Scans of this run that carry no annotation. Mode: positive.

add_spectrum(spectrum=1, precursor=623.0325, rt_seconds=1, mz=[623.0323, 559.0173, 558.0108, 541.0139, 540.0092, 477.9823, 455.9870, 393.9716, 351.9515, 333.9489], relInt=[999, 138, 297, 159, 559, 411, 207, 172, 167, 159])

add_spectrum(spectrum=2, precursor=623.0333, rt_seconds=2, mz=[623.0317, 558.0177, 541.0038, 540.0098, 477.9902, 475.9942, 415.9751, 413.9800, 365.8389, 212.9183], relInt=[999, 240, 183, 686, 391, 185, 235, 196, 185, 214])

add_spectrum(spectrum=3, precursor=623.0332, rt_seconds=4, mz=[623.0270, 558.0229, 540.0062, 519.9893, 477.9866, 475.9901, 455.9871, 413.9756, 393.9739, 289.9428], relInt=[999, 403, 924, 240, 455, 302, 372, 210, 250, 255])

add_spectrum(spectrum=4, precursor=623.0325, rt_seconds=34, mz=[623.0319, 541.0043, 540.0060, 477.9885, 475.9925, 457.9922, 393.9682, 353.9492, 350.6547, 235.1001], relInt=[999, 351, 645, 438, 302, 173, 173, 240, 171, 168])

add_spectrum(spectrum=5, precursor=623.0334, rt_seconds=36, mz=[623.0287, 559.0110, 540.0059, 477.9915, 476.9891, 455.9820, 415.9789, 411.9924, 351.9748, 311.9474], relInt=[999, 169, 545, 182, 187, 248, 210, 143, 137, 235])

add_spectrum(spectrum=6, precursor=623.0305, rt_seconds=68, mz=[623.0300, 558.0100, 540.0054, 477.9815, 475.9974, 455.9899, 416.0146, 394.9881, 393.9688, 115.0322], relInt=[999, 400, 825, 319, 325, 239, 181, 201, 375, 174])

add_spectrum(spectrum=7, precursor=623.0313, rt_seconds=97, mz=[623.0298, 558.0161, 540.0025, 455.9870, 415.9751, 413.9815, 393.9691, 371.9690, 290.9443, 248.9718], relInt=[703, 359, 999, 573, 220, 226, 308, 250, 226, 229])

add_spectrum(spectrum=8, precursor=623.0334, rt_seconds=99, mz=[623.0307, 558.0112, 541.0098, 540.0084, 478.9637, 477.9829, 476.0733, 476.0004, 351.9623, 271.9424], relInt=[999, 617, 464, 576, 241, 285, 197, 206, 314, 220])

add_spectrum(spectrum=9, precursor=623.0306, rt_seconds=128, mz=[623.0370, 558.0092, 540.0077, 477.9883, 475.9932, 415.9598, 393.9692, 269.9349, 147.0117, 105.9878], relInt=[999, 279, 911, 252, 258, 270, 348, 264, 222, 225])

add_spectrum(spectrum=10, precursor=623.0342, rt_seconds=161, mz=[623.0327, 621.1895, 558.0181, 540.0087, 477.9900, 415.9699, 398.9060, 395.9749, 270.9273, 212.9705], relInt=[999, 142, 129, 840, 138, 430, 153, 144, 129, 127])

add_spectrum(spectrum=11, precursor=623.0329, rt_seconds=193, mz=[623.0347, 558.0154, 540.0037, 531.9791, 477.9899, 455.9900, 351.9648, 290.9212, 274.9359, 103.0069], relInt=[999, 907, 794, 226, 574, 399, 184, 178, 193, 172])

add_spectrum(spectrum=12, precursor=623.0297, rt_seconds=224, mz=[623.0334, 558.0195, 540.0074, 497.2127, 477.9901, 475.9908, 457.9956, 413.9678, 393.9731, 125.9882], relInt=[741, 391, 999, 217, 414, 278, 239, 317, 213, 291])

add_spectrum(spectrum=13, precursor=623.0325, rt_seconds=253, mz=[623.0358, 557.9781, 540.0076, 477.9893, 455.9903, 393.9698, 352.9517, 351.9662, 340.2401, 331.9498], relInt=[643, 133, 999, 214, 323, 302, 174, 237, 131, 151])

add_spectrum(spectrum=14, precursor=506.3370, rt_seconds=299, mz=[506.3405, 440.2247, 430.9566, 378.8527, 334.9510, 289.9249, 276.1675, 202.9097, 164.9280, 150.0177], relInt=[999, 469, 346, 423, 392, 330, 323, 338, 376, 392])

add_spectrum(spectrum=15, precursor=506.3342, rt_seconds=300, mz=[506.3374, 453.0712, 362.0501, 347.1789, 342.9988, 313.2498, 277.0138, 236.9353, 225.9793, 173.0832], relInt=[999, 424, 492, 479, 328, 431, 424, 308, 417, 424])

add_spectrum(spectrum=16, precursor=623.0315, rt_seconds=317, mz=[623.0308, 558.0136, 541.0017, 540.0057, 478.9969, 477.9868, 414.9529, 398.8028, 331.9532, 176.0670], relInt=[999, 554, 381, 347, 305, 592, 241, 241, 320, 237])

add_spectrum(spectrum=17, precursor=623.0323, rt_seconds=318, mz=[623.0292, 567.0019, 540.0054, 477.9981, 475.9946, 466.9833, 455.9951, 413.9763, 287.9556, 126.0553], relInt=[740, 279, 999, 616, 252, 256, 249, 242, 387, 235])

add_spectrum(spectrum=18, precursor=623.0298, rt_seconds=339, mz=[623.0292, 621.4171, 599.6642, 578.4039, 558.0145, 541.0081, 540.0076, 477.9998, 475.9904, 413.9758], relInt=[879, 999, 263, 263, 297, 270, 991, 368, 443, 319])

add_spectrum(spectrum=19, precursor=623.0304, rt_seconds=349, mz=[623.0330, 619.4067, 558.0392, 540.0065, 523.8991, 477.9843, 455.9865, 415.9725, 207.9785, 149.8377], relInt=[999, 384, 480, 722, 288, 361, 346, 269, 296, 261])

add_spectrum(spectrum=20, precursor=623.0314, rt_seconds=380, mz=[623.0292, 621.4122, 558.0161, 541.0125, 540.0024, 497.0532, 477.9879, 475.9860, 455.9824, 415.9779], relInt=[542, 248, 421, 254, 999, 195, 254, 289, 324, 304])

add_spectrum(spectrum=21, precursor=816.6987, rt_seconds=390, mz=[735.9965, 633.5924, 517.1514, 299.0708, 297.9992, 270.1820, 184.0722, 135.0020, 125.0062, 115.9615], relInt=[109, 101, 154, 102, 101, 113, 999, 120, 102, 108])

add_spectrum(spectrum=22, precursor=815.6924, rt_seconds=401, mz=[716.1147, 633.6175, 602.5304, 562.1511, 559.8111, 452.2896, 353.1646, 248.1385, 186.0810, 184.0723], relInt=[110, 143, 105, 112, 116, 116, 120, 114, 112, 999])

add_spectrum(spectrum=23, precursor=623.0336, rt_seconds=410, mz=[623.0347, 619.3644, 558.0145, 540.0005, 477.9896, 393.9731, 351.9550, 267.2654, 127.9886, 125.9939], relInt=[562, 329, 446, 999, 533, 277, 195, 201, 195, 224])

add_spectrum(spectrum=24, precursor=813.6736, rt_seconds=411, mz=[730.0060, 689.9518, 452.2427, 301.2091, 282.2728, 262.9091, 186.0862, 185.0951, 184.0724, 115.9614], relInt=[120, 160, 126, 126, 126, 120, 113, 142, 999, 138])

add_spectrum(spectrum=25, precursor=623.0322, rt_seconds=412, mz=[623.0290, 558.0080, 540.0056, 475.9980, 434.8986, 413.3387, 393.9693, 382.7359, 331.9561, 84.0801], relInt=[742, 361, 999, 385, 265, 241, 336, 253, 261, 257])

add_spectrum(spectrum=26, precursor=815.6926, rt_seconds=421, mz=[811.6009, 686.1351, 682.1731, 677.6274, 595.8879, 561.9197, 497.1730, 333.9734, 235.0361, 184.0736], relInt=[87, 120, 85, 131, 75, 87, 79, 72, 78, 999])

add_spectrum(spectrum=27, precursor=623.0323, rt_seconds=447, mz=[623.0325, 558.0226, 540.0087, 477.9875, 475.9922, 455.9958, 393.9745, 269.9336, 162.0511, 134.9973], relInt=[848, 517, 999, 531, 468, 814, 473, 346, 351, 317])

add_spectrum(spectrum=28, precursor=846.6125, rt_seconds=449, mz=[790.5258, 662.6363, 661.6133, 647.6591, 601.5091, 345.1599, 300.2990, 259.1804, 204.0271, 184.0711], relInt=[130, 321, 292, 135, 147, 154, 133, 135, 157, 999])

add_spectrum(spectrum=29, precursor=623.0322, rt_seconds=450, mz=[623.0287, 558.0309, 540.0072, 422.7885, 415.9690, 374.9170, 308.2358, 188.0056, 151.0178, 144.0048], relInt=[999, 274, 783, 332, 394, 294, 286, 294, 294, 261])

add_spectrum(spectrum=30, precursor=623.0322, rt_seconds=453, mz=[623.0337, 559.9979, 558.0232, 540.0060, 496.0004, 477.9874, 406.9099, 349.9738, 313.8273, 127.9886], relInt=[566, 359, 615, 999, 500, 390, 359, 506, 390, 378])

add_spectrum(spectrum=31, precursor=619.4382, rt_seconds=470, mz=[619.4392, 540.0043, 477.9870, 475.9974, 455.9768, 351.9513, 331.9495, 186.0808, 166.9537, 95.0910], relInt=[829, 811, 999, 811, 886, 763, 659, 650, 650, 669])

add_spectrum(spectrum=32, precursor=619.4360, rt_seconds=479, mz=[558.0041, 540.0161, 477.9864, 393.9827, 339.1814, 295.2330, 269.9435, 176.0724, 133.0276, 127.9864], relInt=[796, 927, 999, 941, 811, 840, 985, 869, 927, 869])

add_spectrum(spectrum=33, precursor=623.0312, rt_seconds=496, mz=[620.3822, 559.0259, 558.0276, 540.0073, 477.9872, 457.9762, 393.9779, 331.9532, 291.9393, 184.0743], relInt=[888, 636, 757, 767, 999, 646, 968, 847, 636, 585])

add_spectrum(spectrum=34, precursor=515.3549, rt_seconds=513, mz=[515.3511, 513.5504, 469.3361, 371.2810, 342.9405, 255.0497, 198.8615, 176.0645, 168.0704, 116.0707], relInt=[999, 116, 97, 105, 106, 97, 118, 110, 134, 114])

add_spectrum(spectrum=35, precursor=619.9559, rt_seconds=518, mz=[499.7294, 434.8035, 301.1195, 291.2197, 261.1619, 207.1081, 175.1307, 171.1380, 138.0539, 115.0727], relInt=[818, 753, 765, 870, 844, 999, 909, 726, 740, 779])

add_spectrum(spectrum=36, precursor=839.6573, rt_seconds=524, mz=[835.6857, 780.6438, 780.5903, 610.8875, 606.6352, 579.5336, 267.2685, 252.2665, 184.0737, 168.0676], relInt=[179, 148, 151, 146, 146, 337, 143, 143, 999, 140])

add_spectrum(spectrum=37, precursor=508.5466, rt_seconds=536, mz=[508.5483, 449.3814, 284.2938, 276.8720, 257.2671, 256.2632, 254.2534, 205.9312, 184.0743, 87.0478], relInt=[999, 105, 103, 113, 115, 250, 120, 111, 150, 105])

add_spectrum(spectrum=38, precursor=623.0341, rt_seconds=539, mz=[623.0278, 619.3693, 558.0215, 540.0060, 477.9867, 455.9919, 415.9759, 393.9707, 217.0454, 184.8870], relInt=[994, 461, 344, 999, 355, 505, 300, 561, 333, 472])

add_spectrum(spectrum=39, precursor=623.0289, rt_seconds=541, mz=[623.0372, 540.0051, 363.0081, 316.1876, 271.9425, 264.2656, 245.9699, 191.9647, 167.1156, 121.0311], relInt=[999, 708, 423, 536, 430, 456, 456, 456, 463, 489])

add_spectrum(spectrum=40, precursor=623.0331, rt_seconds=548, mz=[623.0275, 596.5530, 558.0308, 540.0074, 477.9867, 446.5331, 341.2014, 292.9217, 289.9466, 112.9987], relInt=[999, 397, 763, 633, 745, 422, 409, 459, 385, 465])

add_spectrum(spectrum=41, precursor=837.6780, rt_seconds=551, mz=[833.6981, 780.5995, 779.6022, 722.5508, 579.5419, 204.0839, 186.0049, 185.0756, 184.0736, 126.0485], relInt=[164, 138, 189, 134, 136, 132, 140, 247, 999, 130])

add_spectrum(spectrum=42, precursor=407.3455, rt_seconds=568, mz=[405.1599, 266.1715, 265.2707, 264.3294, 264.2683, 204.0614, 185.0774, 184.0730, 155.0655, 86.0964], relInt=[93, 128, 121, 84, 508, 97, 108, 999, 78, 97])

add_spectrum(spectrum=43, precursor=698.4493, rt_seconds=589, mz=[698.4479, 696.6037, 600.4917, 399.2354, 319.2523, 261.1701, 203.1262, 200.1192, 146.0874, 87.0445], relInt=[999, 213, 217, 236, 253, 476, 398, 959, 225, 607])

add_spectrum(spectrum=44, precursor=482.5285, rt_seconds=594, mz=[482.5279, 480.5478, 465.5217, 464.5234, 256.2747, 255.2876, 254.2868, 226.2485, 182.8973, 95.0852], relInt=[999, 866, 163, 301, 168, 360, 268, 239, 149, 154])

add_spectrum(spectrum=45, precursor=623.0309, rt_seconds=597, mz=[623.0362, 620.3748, 540.1064, 540.0111, 478.9706, 477.9897, 476.4810, 414.9704, 286.3047, 225.8839], relInt=[841, 634, 531, 999, 523, 626, 555, 619, 523, 547])

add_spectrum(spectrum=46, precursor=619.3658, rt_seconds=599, mz=[619.3639, 617.4539, 617.4169, 558.0119, 540.0133, 455.9901, 336.9404, 162.0458, 133.0893, 80.9491], relInt=[999, 525, 493, 707, 441, 415, 454, 389, 454, 506])

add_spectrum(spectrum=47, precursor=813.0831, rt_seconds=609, mz=[810.6022, 752.5164, 750.5853, 258.1606, 233.1744, 215.1446, 184.0733, 175.1347, 157.1076, 117.0911], relInt=[225, 106, 99, 91, 105, 125, 999, 159, 89, 96])

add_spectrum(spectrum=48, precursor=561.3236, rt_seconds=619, mz=[561.3243, 559.5168, 559.4700, 559.3770, 310.3094, 309.3269, 299.3064, 282.2773, 281.2961, 117.0880], relInt=[369, 427, 192, 695, 751, 201, 291, 999, 324, 140])

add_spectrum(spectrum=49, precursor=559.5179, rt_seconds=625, mz=[559.5192, 515.3118, 513.3499, 457.2665, 421.2126, 392.7488, 281.0089, 263.1706, 117.0902, 66.9624], relInt=[999, 93, 111, 93, 104, 83, 90, 103, 85, 97])

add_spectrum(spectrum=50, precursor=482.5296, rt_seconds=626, mz=[482.5272, 480.5514, 480.5099, 468.1907, 465.5192, 284.2915, 256.2684, 255.2390, 254.9799, 254.2849], relInt=[999, 890, 530, 107, 139, 198, 104, 215, 111, 159])

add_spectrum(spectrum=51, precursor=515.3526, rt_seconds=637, mz=[515.3550, 408.7872, 333.2147, 328.8025, 323.7613, 283.2719, 265.0763, 177.1686, 109.1088, 95.0833], relInt=[999, 182, 115, 111, 109, 146, 140, 111, 140, 135])

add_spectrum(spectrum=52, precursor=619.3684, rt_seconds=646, mz=[619.3647, 616.5829, 484.5825, 375.3448, 365.1631, 264.2747, 195.0121, 193.0462, 135.1499, 84.0839], relInt=[999, 263, 177, 174, 202, 165, 162, 180, 177, 177])

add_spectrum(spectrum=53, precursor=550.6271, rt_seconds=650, mz=[550.6232, 464.5128, 385.1749, 381.2951, 282.2799, 268.2981, 254.2814, 251.1412, 133.0965, 87.0424], relInt=[999, 122, 109, 150, 113, 168, 103, 105, 140, 124])

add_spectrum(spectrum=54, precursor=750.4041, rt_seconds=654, mz=[748.4780, 747.4891, 711.3853, 710.3901, 709.3824, 606.5607, 605.5514, 311.3219, 238.0539, 184.0733], relInt=[177, 199, 542, 301, 999, 227, 152, 152, 126, 517])

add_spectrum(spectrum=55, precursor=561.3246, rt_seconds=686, mz=[561.3224, 559.5149, 559.4460, 559.3821, 559.3276, 515.3247, 308.3263, 282.2775, 256.2603, 247.9627], relInt=[999, 785, 165, 845, 139, 286, 143, 213, 167, 147])

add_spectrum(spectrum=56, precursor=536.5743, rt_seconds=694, mz=[536.5781, 399.0525, 336.9841, 299.2971, 284.3192, 284.2947, 282.3106, 282.2783, 254.2878, 47.9559], relInt=[999, 123, 103, 106, 128, 227, 203, 443, 142, 101])

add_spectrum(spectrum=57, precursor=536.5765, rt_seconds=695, mz=[536.5778, 381.7956, 299.3046, 284.2944, 283.2833, 282.2808, 170.9664, 136.0873, 125.1285, 81.0708], relInt=[999, 164, 288, 177, 177, 606, 130, 119, 117, 167])

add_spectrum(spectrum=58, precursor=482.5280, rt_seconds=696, mz=[482.5266, 480.5508, 480.5174, 327.8010, 315.1349, 268.3016, 256.2626, 254.2877, 228.2354, 226.2477], relInt=[527, 409, 999, 74, 70, 73, 102, 98, 103, 88])

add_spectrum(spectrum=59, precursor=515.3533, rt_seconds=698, mz=[515.3561, 512.5128, 498.4193, 379.7280, 363.7843, 284.2635, 257.2677, 186.9930, 176.0660, 175.0372], relInt=[999, 156, 160, 156, 142, 170, 156, 158, 176, 181])

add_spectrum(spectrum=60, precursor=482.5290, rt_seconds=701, mz=[482.5277, 480.5477, 480.5148, 390.3685, 327.7363, 285.3033, 256.2625, 255.2803, 254.2786, 242.2853], relInt=[950, 999, 889, 120, 113, 115, 143, 299, 191, 122])

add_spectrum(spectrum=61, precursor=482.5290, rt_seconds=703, mz=[482.5303, 480.5469, 480.5120, 464.5107, 436.0353, 284.2952, 258.2750, 254.2857, 130.1226, 84.0801], relInt=[999, 572, 704, 174, 111, 108, 130, 277, 127, 119])

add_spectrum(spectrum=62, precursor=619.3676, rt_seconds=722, mz=[619.3669, 521.5864, 488.2647, 350.9416, 254.2820, 218.9355, 194.0221, 158.9686, 125.1396, 80.9456], relInt=[999, 101, 120, 148, 136, 111, 140, 134, 122, 105])

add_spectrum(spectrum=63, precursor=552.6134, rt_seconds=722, mz=[550.6305, 550.4907, 524.6279, 494.5692, 368.9940, 323.0500, 307.1794, 282.2563, 254.2838, 244.8179], relInt=[999, 105, 101, 170, 106, 101, 112, 128, 197, 108])

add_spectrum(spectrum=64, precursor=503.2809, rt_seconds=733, mz=[503.2806, 500.3207, 459.3013, 457.2759, 437.1861, 420.4620, 399.2330, 357.1879, 301.2141, 227.0957], relInt=[999, 126, 122, 230, 141, 111, 113, 109, 102, 124])

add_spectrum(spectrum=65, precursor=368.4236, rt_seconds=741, mz=[368.4209, 353.1681, 329.1089, 324.3251, 323.3108, 313.1727, 282.1460, 230.1463, 176.0644, 95.0813], relInt=[999, 120, 96, 225, 161, 120, 105, 146, 118, 111])

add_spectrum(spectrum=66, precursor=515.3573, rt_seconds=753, mz=[515.3582, 411.2731, 363.7971, 353.2211, 307.8108, 285.8146, 283.2615, 256.3024, 220.9257, 184.8873], relInt=[999, 95, 92, 85, 94, 90, 115, 87, 97, 92])

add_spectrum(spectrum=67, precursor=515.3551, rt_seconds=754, mz=[515.3575, 495.6067, 471.3376, 469.3398, 331.3351, 282.3338, 257.2742, 245.0736, 198.1478, 193.1183], relInt=[999, 168, 201, 174, 158, 189, 165, 165, 177, 195])

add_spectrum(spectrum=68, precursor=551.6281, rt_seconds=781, mz=[551.6357, 510.5429, 508.5454, 296.3305, 280.2928, 240.2827, 226.9880, 226.2518, 191.0324, 121.0662], relInt=[734, 488, 999, 500, 331, 403, 337, 542, 355, 361])

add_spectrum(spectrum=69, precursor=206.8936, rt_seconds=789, mz=[160.0934, 150.1494, 150.0983, 150.0662, 137.1096, 124.0877, 122.0963, 122.0590, 121.0639, 107.0649], relInt=[148, 120, 146, 999, 107, 310, 135, 144, 137, 109])

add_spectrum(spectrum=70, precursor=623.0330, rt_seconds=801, mz=[623.0356, 558.0166, 540.0181, 529.7214, 475.9845, 403.7606, 354.9112, 290.9519, 288.9379, 206.9651], relInt=[999, 693, 969, 897, 979, 622, 724, 663, 642, 642])

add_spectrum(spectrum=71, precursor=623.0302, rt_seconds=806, mz=[623.0327, 558.0135, 540.0138, 477.9940, 468.8752, 456.1615, 456.0469, 393.9825, 332.9390, 252.8575], relInt=[999, 421, 871, 514, 265, 293, 345, 441, 261, 265])

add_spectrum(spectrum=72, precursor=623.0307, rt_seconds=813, mz=[623.0329, 558.0138, 540.0038, 484.2139, 477.9860, 475.9966, 455.9872, 415.9663, 331.9581, 292.9214], relInt=[999, 365, 880, 202, 341, 235, 237, 223, 237, 179])

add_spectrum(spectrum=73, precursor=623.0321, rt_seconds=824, mz=[623.0342, 558.0151, 540.0067, 477.9908, 455.9850, 455.8173, 415.9827, 393.9719, 374.9667, 125.9926], relInt=[999, 321, 757, 307, 359, 254, 242, 222, 222, 304])

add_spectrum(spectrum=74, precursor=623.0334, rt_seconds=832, mz=[623.0342, 558.0187, 540.0055, 477.9958, 455.1856, 415.9666, 312.0060, 291.9347, 290.9226, 131.9612], relInt=[999, 307, 735, 304, 215, 316, 213, 221, 201, 236])

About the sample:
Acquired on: maXis
Run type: blank
Data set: CF Strains ASM Media
